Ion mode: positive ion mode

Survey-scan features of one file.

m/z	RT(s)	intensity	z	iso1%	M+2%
706.705	1035	2.2e1	-	-	-
124.090	1035	1.0e1	-	-	-
560.529	1035	2.9e1	-	-	-
575.425	1035	2.7e1	-	-	-
602.557	1036	3.9e1	-	-	-
443.338	1036	3.8e1	-	-	-
506.477	1036	2.7e1	-	-	-
677.687	1036	2.5e1	-	-	-
670.623	1036	2.3e1	-	-	-
488.385	1036	1.5e1	-	-	-
537.510	1036	2.4e1	-	-	-
587.539	1036	2.2e1	-	-	-
541.443	1036	7.1e0	-	-	-
662.654	1037	4.7e1	-	-	-
487.376	1037	2.7e1	-	-	-
556.580	1037	2.6e1	-	-	-
523.496	1037	2.1e1	-	-	-
542.575	1037	2.0e1	-	-	-
653.680	1037	1.9e1	-	-	-
504.462	1037	1.3e1	-	-	-
752.554	1037	8.1e0	-	-	-
686.656	1037	3.1e1	-	-	-
571.497	1037	1.9e1	-	-	-
525.528	1037	1.9e1	-	-	-
535.496	1037	1.6e1	-	-	-
492.456	1037	1.4e1	-	-	-
422.384	1037	8.1e0	-	-	-
609.609	1038	3.4e1	-	-	-
355.286	1038	2.7e1	-	-	-
718.706	1038	2.4e1	-	-	-
546.508	1038	2.0e1	-	-	-
410.373	1038	7.1e0	-	-	-
658.626	1038	3.9e1	1	38	-
546.499	1038	3.0e1	-	-	-
672.660	1038	2.3e1	-	-	-
489.422	1038	1.0e1	-	-	-
473.364	1038	8.8e0	-	-	-
554.574	1039	4.2e1	-	-	-
702.694	1039	3.1e1	-	-	-
647.618	1039	2.6e1	-	-	-
539.542	1039	2.5e1	-	-	-
526.417	1039	2.2e1	-	-	-
613.555	1039	1.7e1	-	-	-
406.339	1039	1.6e1	-	-	-
652.656	1039	4.4e1	-	-	-
265.969	1039	4.0e1	-	-	-
624.630	1039	4.0e1	-	-	-
567.570	1039	3.7e1	-	-	-
692.706	1039	3.3e1	-	-	-
512.530	1039	2.8e1	-	-	-
671.639	1039	1.8e1	-	-	-
629.567	1039	1.6e1	-	-	-
522.507	1040	4.2e1	-	-	-
663.655	1040	3.4e1	-	-	-
581.589	1040	3.0e1	-	-	-
631.617	1040	1.9e1	-	-	-
681.659	1040	1.3e1	-	-	-
443.337	1040	3.3e1	-	-	-
355.295	1040	2.8e1	-	-	-
649.649	1040	2.8e1	-	-	-
494.481	1040	1.8e1	-	-	-
645.600	1040	1.7e1	-	-	-
514.515	1040	1.5e1	-	-	-
182.196	1041	3.7e1	-	-	-
688.667	1041	3.6e1	-	-	-
226.960	1041	2.8e1	-	-	-
611.616	1041	2.5e1	-	-	-
661.639	1041	2.3e1	-	-	-
662.664	1041	4.2e1	-	-	-
602.577	1041	4.2e1	-	-	-
660.649	1041	3.9e1	-	-	-
129.992	1041	2.9e1	-	-	-
570.466	1041	2.8e1	-	-	-
638.653	1042	4.4e1	-	-	-
674.659	1042	4.4e1	-	-	-
524.525	1042	4.2e1	-	-	-
676.675	1042	3.9e1	-	-	-
520.481	1042	2.4e1	-	-	-
556.587	1042	2.0e1	-	-	-
682.644	1042	1.6e1	-	-	-
545.484	1042	1.5e1	-	-	-
393.302	1042	1.1e1	-	-	-
124.089	1042	1.0e1	-	-	-
550.538	1042	4.1e1	-	-	-
609.610	1042	3.6e1	-	-	-
574.534	1042	3.5e1	-	-	-
496.480	1042	3.0e1	-	-	-
443.323	1042	2.7e1	-	-	-
217.108	1042	2.7e1	-	-	-
521.492	1042	2.1e1	-	-	-
549.529	1042	2.1e1	-	-	-
391.296	1042	2.0e1	-	-	-
607.595	1043	3.9e1	-	-	-
629.582	1043	1.2e1	-	-	-
630.608	1043	3.8e1	-	-	-
536.516	1043	3.7e1	-	-	-
399.309	1043	3.5e1	-	-	-
647.636	1043	3.2e1	-	-	-
149.939	1043	8.1e0	-	-	-
689.681	1044	1.5e1	-	-	-
671.618	1044	1.3e1	-	-	-
304.991	1044	1.2e1	-	-	-
576.555	1044	4.7e1	1	53	-
215.135	1044	2.0e1	-	-	-
746.741	1044	1.3e1	-	-	-
145.987	1044	9.1e0	-	-	-
726.711	1044	8.1e0	-	-	-
747.552	1044	6.1e0	-	-	-
632.613	1045	4.7e1	-	-	-
646.626	1045	4.5e1	-	-	-
538.534	1045	4.5e1	-	-	-
487.374	1045	2.4e1	-	-	-
729.682	1045	1.5e1	-	-	-
605.570	1045	3.0e1	-	-	-
561.512	1045	2.5e1	-	-	-
586.515	1045	2.3e1	-	-	-
331.219	1045	1.0e1	-	-	-
797.524	1046	4.3e1	-	-	-
664.672	1046	4.0e1	-	-	-
560.511	1046	3.4e1	-	-	-
672.638	1046	3.2e1	-	-	-
673.641	1046	2.4e1	-	-	-
619.589	1046	2.4e1	-	-	-
229.147	1046	2.1e1	-	-	-
537.524	1046	1.9e1	-	-	-
506.477	1046	1.8e1	-	-	-
136.026	1046	1.4e1	-	-	-
326.892	1046	1.3e1	-	-	-
111.025	1046	9.2e0	-	-	-
660.637	1046	4.4e1	-	-	-
562.541	1046	3.5e1	-	-	-
520.495	1046	2.3e1	-	-	-
696.640	1046	1.4e1	-	-	-
217.112	1047	2.8e1	-	-	-
413.269	1047	2.6e1	-	-	-
563.530	1047	2.5e1	-	-	-
556.585	1047	2.0e1	-	-	-
509.480	1047	1.8e1	-	-	-
691.695	1047	2.1e1	-	-	-
716.698	1047	2.1e1	-	-	-
684.647	1047	2.0e1	-	-	-
105.957	1047	1.3e1	-	-	-
719.713	1047	1.1e1	-	-	-
721.722	1047	1.0e1	-	-	-
526.535	1048	4.3e1	-	-	-
602.564	1048	3.4e1	-	-	-
522.503	1048	3.4e1	-	-	-
579.572	1048	3.0e1	-	-	-
666.682	1048	2.9e1	-	-	-
510.504	1048	2.8e1	-	-	-
677.679	1048	2.1e1	-	-	-
599.551	1048	1.9e1	-	-	-
756.748	1048	1.7e1	-	-	-
111.020	1048	1.5e1	-	-	-
545.474	1048	1.4e1	-	-	-
635.632	1048	3.9e1	-	-	-
640.579	1048	2.8e1	-	-	-
659.622	1048	2.4e1	-	-	-
494.474	1048	2.1e1	-	-	-
559.477	1048	1.0e1	-	-	-
676.664	1049	3.8e1	-	-	-
561.519	1049	1.7e1	-	-	-
304.980	1049	1.7e1	-	-	-
480.448	1049	1.5e1	-	-	-
466.445	1049	1.2e1	-	-	-
588.556	1049	4.2e1	-	-	-
565.546	1049	3.0e1	-	-	-
663.675	1049	2.0e1	-	-	-
717.712	1049	1.5e1	-	-	-
505.453	1049	1.2e1	-	-	-
273.172	1050	4.4e1	-	-	-
630.590	1050	3.7e1	-	-	-
674.650	1050	3.3e1	-	-	-
563.541	1050	3.1e1	-	-	-
605.582	1050	3.1e1	-	-	-
544.480	1050	1.4e1	-	-	-
738.673	1050	1.3e1	-	-	-
624.513	1050	7.5e0	-	-	-
626.560	1050	2.4e1	-	-	-
714.674	1050	2.1e1	-	-	-
197.977	1050	1.2e1	-	-	-
740.696	1050	1.2e1	-	-	-
526.529	1051	3.1e1	-	-	-
623.633	1051	2.7e1	-	-	-
413.284	1051	2.3e1	-	-	-
170.098	1051	1.2e1	-	-	-
616.575	1051	4.1e1	-	-	-
574.537	1051	3.6e1	1	56	-
602.573	1051	3.3e1	-	-	-
546.507	1051	2.7e1	-	-	-
662.655	1052	4.7e1	-	-	-
618.591	1052	4.7e1	-	-	-
692.705	1052	3.5e1	-	-	-
603.564	1052	3.1e1	-	-	-
591.554	1052	2.7e1	-	-	-
549.522	1052	2.7e1	-	-	-
672.650	1052	2.6e1	-	-	-
521.487	1052	2.2e1	-	-	-
587.536	1052	2.0e1	-	-	-
720.724	1052	1.8e1	-	-	-
